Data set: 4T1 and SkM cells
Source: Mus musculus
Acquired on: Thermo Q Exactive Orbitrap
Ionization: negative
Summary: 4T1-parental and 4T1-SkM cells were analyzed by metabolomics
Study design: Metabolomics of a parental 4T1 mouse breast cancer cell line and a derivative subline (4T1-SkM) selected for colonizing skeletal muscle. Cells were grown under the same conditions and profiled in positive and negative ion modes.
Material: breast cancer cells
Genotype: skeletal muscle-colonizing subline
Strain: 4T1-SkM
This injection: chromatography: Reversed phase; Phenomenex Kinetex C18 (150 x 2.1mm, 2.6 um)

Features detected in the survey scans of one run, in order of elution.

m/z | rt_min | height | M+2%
282.208 | 3.79 | 4.0e4 | -
241.074 | 3.79 | 3.8e4 | -
382.550 | 3.79 | 3.7e4 | -
234.920 | 3.79 | 3.6e4 | -
283.191 | 3.79 | 3.5e4 | -
146.024 | 3.79 | 3.1e4 | -
88.039 | 3.79 | 3.0e4 | -
131.016 | 3.79 | 2.7e4 | -
149.944 | 3.79 | 2.5e4 | -
162.019 | 3.79 | 2.5e4 | -
132.029 | 3.79 | 2.5e4 | -
346.056 | 3.79 | 2.4e4 | -
115.002 | 3.79 | 2.2e4 | -
256.957 | 3.79 | 2.2e4 | -
348.275 | 3.79 | 2.0e4 | -
199.133 | 3.79 | 2.0e4 | -
103.955 | 3.79 | 1.8e4 | -
418.810 | 3.79 | 1.6e4 | -
138.969 | 3.79 | 1.6e4 | -
213.149 | 3.79 | 1.5e4 | -
240.945 | 3.79 | 1.4e4 | -
129.018 | 3.79 | 1.4e4 | -
189.058 | 3.79 | 1.1e4 | -
382.843 | 3.79 | 1.1e4 | -
112.003 | 3.79 | 8.8e3 | -
197.901 | 3.80 | 8.2e4 | -
154.946 | 3.80 | 6.4e4 | -
73.028 | 3.80 | 5.3e4 | -
178.978 | 3.80 | 4.5e4 | -
142.978 | 3.80 | 4.2e4 | -
164.963 | 3.80 | 2.1e4 | -
114.055 | 3.80 | 1.5e4 | -
252.491 | 3.80 | 1.5e4 | -
402.011 | 3.80 | 1.0e4 | -
144.976 | 3.81 | 5.9e4 | -
132.922 | 3.81 | 5.8e4 | -
162.887 | 3.81 | 4.3e4 | -
164.888 | 3.81 | 4.1e4 | -
284.915 | 3.81 | 3.3e4 | -
161.889 | 3.81 | 3.1e4 | -
280.949 | 3.81 | 2.9e4 | -
280.450 | 3.81 | 2.8e4 | -
317.922 | 3.81 | 2.7e4 | -
254.961 | 3.81 | 2.6e4 | -
194.936 | 3.81 | 2.4e4 | -
171.047 | 3.81 | 2.0e4 | -
163.889 | 3.81 | 1.9e4 | -
160.888 | 3.81 | 1.8e4 | -
97.974 | 3.81 | 1.8e4 | -
166.890 | 3.81 | 1.8e4 | -
291.903 | 3.81 | 1.7e4 | -
202.903 | 3.81 | 1.7e4 | -
201.904 | 3.81 | 1.5e4 | -
288.448 | 3.81 | 1.4e4 | -
288.947 | 3.81 | 1.2e4 | -
222.951 | 3.81 | 1.2e4 | -
141.981 | 3.81 | 1.1e4 | -
206.905 | 3.81 | 1.0e4 | -
207.050 | 3.81 | 9.7e3 | -
320.244 | 3.81 | 9.4e3 | -
158.992 | 3.81 | 8.2e4 | -
171.138 | 3.81 | 6.9e4 | -
402.995 | 3.81 | 4.9e4 | -
358.844 | 3.81 | 4.3e4 | -
99.970 | 3.81 | 4.2e4 | -
237.915 | 3.81 | 3.8e4 | -
85.028 | 3.81 | 3.5e4 | -
242.903 | 3.81 | 2.9e4 | -
224.947 | 3.81 | 2.9e4 | -
482.961 | 3.81 | 2.6e4 | -
204.903 | 3.81 | 2.4e4 | -
354.862 | 3.81 | 2.0e4 | -
325.184 | 3.81 | 1.9e4 | -
117.936 | 3.81 | 1.7e4 | -
296.892 | 3.81 | 1.4e4 | -
226.943 | 3.81 | 1.4e4 | -
167.019 | 3.81 | 1.1e4 | -
282.920 | 3.81 | 1.1e4 | -
131.045 | 3.81 | 1.1e4 | -
294.941 | 3.81 | 1.1e4 | -
272.893 | 3.81 | 9.3e3 | -
283.918 | 3.81 | 8.3e3 | -
290.903 | 3.82 | 1.0e5 | -
94.924 | 3.82 | 9.5e4 | -
116.070 | 3.82 | 8.6e4 | -
239.911 | 3.82 | 8.4e4 | -
176.983 | 3.82 | 8.2e4 | -
316.889 | 3.82 | 7.4e4 | -
294.896 | 3.82 | 7.4e4 | -
150.888 | 3.82 | 6.3e4 | -
181.009 | 3.82 | 6.2e4 | -
74.960 | 3.82 | 5.8e4 | -
378.852 | 3.82 | 5.5e4 | 52
156.924 | 3.82 | 4.6e4 | -
132.945 | 3.82 | 4.6e4 | -
376.856 | 3.82 | 4.5e4 | -
279.870 | 3.82 | 4.4e4 | -
296.937 | 3.82 | 4.2e4 | -
260.914 | 3.82 | 3.7e4 | -
241.907 | 3.82 | 3.7e4 | -
